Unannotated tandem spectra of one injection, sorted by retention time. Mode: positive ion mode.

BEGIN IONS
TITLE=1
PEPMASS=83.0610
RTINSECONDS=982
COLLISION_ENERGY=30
83.0610 100
56.0502 5
END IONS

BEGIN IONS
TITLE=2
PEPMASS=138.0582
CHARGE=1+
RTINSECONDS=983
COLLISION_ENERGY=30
120.0479 100
96.9957 32
78.9852 10
96.0117 8
120.0114 7
138.0545 5
END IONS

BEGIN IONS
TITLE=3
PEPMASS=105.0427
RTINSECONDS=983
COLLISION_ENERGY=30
50.4923 100
84.8784 88
72.8468 86
64.4200 85
63.3068 84
75.6579 81
END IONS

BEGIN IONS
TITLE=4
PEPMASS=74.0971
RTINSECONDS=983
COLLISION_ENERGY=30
74.0971 100
56.0502 20
57.0342 10
57.0455 2
70.0658 1
END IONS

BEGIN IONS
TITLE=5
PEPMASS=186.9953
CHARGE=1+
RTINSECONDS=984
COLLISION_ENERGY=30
104.9927 100
END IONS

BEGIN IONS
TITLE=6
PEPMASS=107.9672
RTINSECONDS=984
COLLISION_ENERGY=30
81.0455 100
79.0935 24
70.0658 19
80.0502 19
END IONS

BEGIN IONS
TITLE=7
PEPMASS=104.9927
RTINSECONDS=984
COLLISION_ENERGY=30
61.0849 100
68.9343 48
61.9108 47
68.0343 46
77.9855 44
END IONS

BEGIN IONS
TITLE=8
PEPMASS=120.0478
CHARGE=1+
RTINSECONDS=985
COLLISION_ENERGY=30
120.0479 100
96.0117 31
96.9957 4
102.0374 4
78.0011 2
100.0218 2
78.9853 1
END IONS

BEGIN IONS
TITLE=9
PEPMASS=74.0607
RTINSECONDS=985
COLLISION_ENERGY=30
56.0502 100
74.0607 89
57.0342 52
70.0658 4
END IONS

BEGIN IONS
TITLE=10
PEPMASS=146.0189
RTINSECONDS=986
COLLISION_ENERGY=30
57.0343 100
END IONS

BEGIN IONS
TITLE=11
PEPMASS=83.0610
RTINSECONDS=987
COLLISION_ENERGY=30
83.0610 100
56.0502 5
END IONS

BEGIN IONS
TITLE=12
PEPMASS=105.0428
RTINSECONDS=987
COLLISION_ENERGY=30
61.0848 100
79.0549 76
59.0692 66
72.9291 65
98.0658 60
END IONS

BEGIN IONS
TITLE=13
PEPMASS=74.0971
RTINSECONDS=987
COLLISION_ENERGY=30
74.0972 100
56.0503 22
57.0343 10
57.0455 2
70.0659 1
END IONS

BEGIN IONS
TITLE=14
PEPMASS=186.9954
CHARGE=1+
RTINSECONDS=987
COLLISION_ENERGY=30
104.9928 100
END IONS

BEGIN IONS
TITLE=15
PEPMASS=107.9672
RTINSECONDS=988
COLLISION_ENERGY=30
81.0454 100
80.0500 30
END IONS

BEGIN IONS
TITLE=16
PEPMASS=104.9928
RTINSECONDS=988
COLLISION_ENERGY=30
79.0546 100
60.0814 87
61.0849 79
END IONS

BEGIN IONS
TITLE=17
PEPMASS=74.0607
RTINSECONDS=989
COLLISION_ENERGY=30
56.0503 100
74.0608 90
57.0343 53
70.0658 4
END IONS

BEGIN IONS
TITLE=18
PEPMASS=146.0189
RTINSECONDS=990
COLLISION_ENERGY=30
57.0343 100
122.1472 51
87.0447 42
END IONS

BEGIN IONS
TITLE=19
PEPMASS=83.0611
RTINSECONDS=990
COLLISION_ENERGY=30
83.0611 100
56.0503 5
55.0550 1
END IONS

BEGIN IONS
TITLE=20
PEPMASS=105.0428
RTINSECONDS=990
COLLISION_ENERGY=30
60.0815 100
89.0273 94
85.9275 91
72.0109 89
END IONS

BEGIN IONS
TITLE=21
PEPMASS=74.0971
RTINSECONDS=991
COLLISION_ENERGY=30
74.0971 100
56.0502 21
57.0342 11
57.0455 1
70.0658 1
END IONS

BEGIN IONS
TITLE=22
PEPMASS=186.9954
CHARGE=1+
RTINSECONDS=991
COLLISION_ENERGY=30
104.9928 100
END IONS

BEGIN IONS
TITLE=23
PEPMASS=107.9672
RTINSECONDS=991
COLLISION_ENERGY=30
81.0455 100
80.0501 20
END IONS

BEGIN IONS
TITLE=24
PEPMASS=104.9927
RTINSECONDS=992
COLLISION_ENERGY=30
61.0848 100
60.0815 65
55.0641 35
END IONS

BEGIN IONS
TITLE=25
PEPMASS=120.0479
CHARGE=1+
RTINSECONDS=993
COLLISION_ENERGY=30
120.0480 100
96.0118 28
96.9958 5
102.0375 4
100.0219 2
78.0014 2
78.9853 1
102.0919 1
END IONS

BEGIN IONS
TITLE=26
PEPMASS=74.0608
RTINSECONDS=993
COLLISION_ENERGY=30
56.0503 100
74.0608 77
57.0343 45
57.0455 7
70.0657 4
END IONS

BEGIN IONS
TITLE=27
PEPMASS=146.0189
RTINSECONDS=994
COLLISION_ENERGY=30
57.0342 100
87.0446 68
128.0708 64
134.8640 53
132.8790 48
66.9981 46
111.0783 45
END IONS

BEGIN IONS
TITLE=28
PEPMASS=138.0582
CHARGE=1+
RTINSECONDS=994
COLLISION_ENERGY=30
120.0479 100
96.9958 32
78.9853 10
96.0117 9
120.0115 7
138.0551 4
END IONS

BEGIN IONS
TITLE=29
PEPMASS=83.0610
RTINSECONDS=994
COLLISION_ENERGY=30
83.0611 100
56.0503 6
55.0550 1
END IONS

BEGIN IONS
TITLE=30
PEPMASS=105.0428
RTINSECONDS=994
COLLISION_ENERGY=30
79.0548 100
61.0849 93
END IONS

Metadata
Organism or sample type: Mus musculus
Mass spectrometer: Thermo Q Exactive HF-X Orbitrap
Study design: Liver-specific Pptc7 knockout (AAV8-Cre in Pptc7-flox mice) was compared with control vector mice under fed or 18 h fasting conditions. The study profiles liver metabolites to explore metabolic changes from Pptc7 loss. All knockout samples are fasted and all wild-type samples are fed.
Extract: acetonitrile/methanol/water 4/4/2
Treatment: fed (control)
Genotype: wild type
Material: Liver
Method: HILIC positive mode
Title: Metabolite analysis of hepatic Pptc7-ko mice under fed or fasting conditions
